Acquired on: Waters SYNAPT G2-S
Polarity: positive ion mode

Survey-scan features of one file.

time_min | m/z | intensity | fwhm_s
1.06 | 82.006 | 2.4e2 | 2
1.06 | 139.980 | 4.0e2 | 4
1.06 | 295.087 | 3.4e2 | 1
1.06 | 192.933 | 2.4e2 | 5
1.06 | 182.956 | 2.3e2 | 3
1.06 | 198.934 | 3.3e2 | 3
1.06 | 191.935 | 3.3e2 | 4
1.06 | 262.857 | 2.4e2 | 5
1.07 | 246.858 | 4.8e2 | 4
1.07 | 193.924 | 3.3e2 | 2
1.07 | 141.976 | 2.4e2 | 5
1.07 | 217.854 | 2.6e2 | 4
1.07 | 112.960 | 2.3e2 | 1
1.07 | 98.953 | 6.0e2 | 5
1.09 | 191.138 | 3.4e2 | 3
1.09 | 142.953 | 2.5e2 | 2
1.09 | 192.154 | 2.4e2 | 3
1.09 | 413.272 | 2.6e2 | 1
1.10 | 156.034 | 3.1e2 | 2
1.10 | 214.908 | 4.6e2 | 1
1.10 | 295.086 | 3.0e2 | 2
1.11 | 102.120 | 2.8e2 | 1
1.11 | 171.142 | 3.9e2 | 2
1.12 | 137.980 | 4.0e2 | 2
1.12 | 293.106 | 2.5e2 | 3
1.12 | 268.907 | 2.7e2 | 2
1.13 | 293.107 | 2.6e2 | 2
1.13 | 197.122 | 2.3e2 | 5
1.15 | 413.270 | 2.8e2 | 2
1.15 | 170.971 | 2.4e2 | 8
1.15 | 295.087 | 3.9e2 | 6
1.17 | 191.937 | 3.3e2 | 5
1.17 | 104.001 | 3.1e2 | 4
1.20 | 191.138 | 6.1e2 | 4
1.20 | 161.122 | 4.3e2 | 4
1.22 | 162.421 | 5.4e2 | 3
1.22 | 361.172 | 4.5e2 | 2
1.22 | 340.048 | 2.7e2 | 4
1.22 | 624.321 | 2.5e2 | 2
1.23 | 162.434 | 4.2e2 | 3
